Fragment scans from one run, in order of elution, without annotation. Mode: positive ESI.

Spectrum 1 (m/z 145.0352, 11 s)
mz,intensity
62.929,12
84.960,9
97.008,7
103.955,9
104.009,5
121.966,68
122.019,100
126.956,4

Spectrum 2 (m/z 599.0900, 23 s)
mz,intensity
216.978,69
335.006,100
336.009,4
467.050,23

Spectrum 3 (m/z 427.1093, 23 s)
mz,intensity
136.062,12
159.028,100
291.070,34

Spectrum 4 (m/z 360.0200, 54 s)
mz,intensity
61.994,5
192.021,6
215.995,52
232.928,12
236.767,6
281.274,7
290.178,7
360.018,100

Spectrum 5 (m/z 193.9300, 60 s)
mz,intensity
58.066,30
107.049,4
132.904,5
135.044,100
170.914,18
188.925,34
193.930,29

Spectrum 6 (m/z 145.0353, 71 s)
mz,intensity
62.929,8
84.960,13
97.008,7
103.956,5
104.009,5
121.966,44
122.019,100
126.956,3

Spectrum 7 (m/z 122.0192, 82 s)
mz,intensity
60.987,3
62.929,9
72.937,2
78.997,5
80.930,1
80.945,4
80.993,1
97.008,19
99.003,5
103.955,1
104.009,4
116.966,4
120.024,2
122.019,100

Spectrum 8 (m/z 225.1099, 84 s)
mz,intensity
104.881,6
134.904,100
135.905,31
152.914,8
186.919,29
214.914,10
215.918,9
225.110,46

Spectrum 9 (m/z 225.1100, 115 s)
mz,intensity
108.904,6
118.909,6
134.904,100
135.905,32
162.899,7
186.920,10
214.915,9
225.110,36

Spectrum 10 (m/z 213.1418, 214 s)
mz,intensity
88.076,1
129.048,26
131.027,9
145.043,38
147.022,3
149.940,1
179.100,8
195.131,19
197.110,10
213.142,100

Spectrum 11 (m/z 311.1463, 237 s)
mz,intensity
91.054,6
156.011,28
156.077,15
194.207,7
194.909,9
223.872,6
232.856,6
251.922,7
311.146,100

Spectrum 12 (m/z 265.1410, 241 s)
mz,intensity
50.039,5
58.090,5
106.130,6
158.175,7
208.883,10
226.893,26
265.141,100

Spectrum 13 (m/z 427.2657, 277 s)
mz,intensity
102.935,2
182.209,2
200.845,3
285.714,2
427.266,100

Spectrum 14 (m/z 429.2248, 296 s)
mz,intensity
368.280,7
429.225,100

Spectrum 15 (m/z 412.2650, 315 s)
mz,intensity
56.944,11
67.047,10
85.028,52
91.877,11
111.992,12
412.260,100

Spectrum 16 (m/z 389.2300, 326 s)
mz,intensity
61.923,6
77.043,7
115.087,12
120.080,6
156.075,7
356.948,7
389.230,100

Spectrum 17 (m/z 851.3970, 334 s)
mz,intensity
70.065,4
72.081,4
86.096,12
121.995,3
127.021,3
194.767,3
437.194,100
438.198,12
784.553,4

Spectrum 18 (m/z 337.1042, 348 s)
mz,intensity
95.085,1
337.104,100

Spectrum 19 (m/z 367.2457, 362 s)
mz,intensity
67.903,6
95.085,8
104.107,6
106.891,6
147.034,6
164.178,5
323.713,6
367.246,100

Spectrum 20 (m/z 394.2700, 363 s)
mz,intensity
54.049,3
184.074,5
272.968,4
327.678,4
349.793,4
387.449,4
394.264,100

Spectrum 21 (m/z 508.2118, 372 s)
mz,intensity
104.107,21
184.074,10
195.946,5
213.957,100
226.940,6
269.981,46
340.082,4
401.049,4
423.165,5
434.886,6
447.325,5

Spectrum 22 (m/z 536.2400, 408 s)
mz,intensity
195.945,17
213.936,3
213.956,100
226.940,10
251.971,4
269.982,53
313.862,3
536.246,4

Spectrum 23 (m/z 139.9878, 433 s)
mz,intensity
56.965,3
57.935,18
72.937,4
74.097,7
98.961,10
116.972,100
139.988,5

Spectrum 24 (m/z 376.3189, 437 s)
mz,intensity
72.927,4
114.102,4
133.042,4
140.055,4
376.319,100

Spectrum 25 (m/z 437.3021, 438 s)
mz,intensity
86.097,9
90.894,6
149.016,6
184.074,23
191.906,6
437.303,100

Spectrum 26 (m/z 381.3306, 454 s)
mz,intensity
66.892,4
129.048,12
145.043,25
289.999,5
363.318,7
381.331,100

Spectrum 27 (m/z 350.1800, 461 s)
mz,intensity
147.916,3
189.846,3
271.093,3
305.119,8
307.136,53
309.150,100
310.154,4
327.162,66
328.163,5

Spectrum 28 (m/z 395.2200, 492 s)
mz,intensity
116.972,47
116.985,30
131.000,30
145.016,29
158.995,50
173.011,77
174.990,93
177.005,37
185.011,26
189.006,74
203.020,25
313.167,65
331.177,100
349.189,41

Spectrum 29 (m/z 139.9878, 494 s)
mz,intensity
57.935,18
74.097,9
98.961,10
116.972,100
139.988,5

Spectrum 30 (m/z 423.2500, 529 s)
mz,intensity
116.972,30
158.995,24
173.011,63
174.990,58
177.006,51
181.052,26
187.027,31
189.006,100
195.068,25
199.026,27
203.021,49
341.199,61
359.209,98
377.219,39

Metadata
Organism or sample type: Mus musculus
Acquired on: Q Exactive
Preparation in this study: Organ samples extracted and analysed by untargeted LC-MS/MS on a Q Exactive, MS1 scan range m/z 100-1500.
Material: heart
Sex: female
Dataset: ABX 3D Mouse Plates 22-28
Accession: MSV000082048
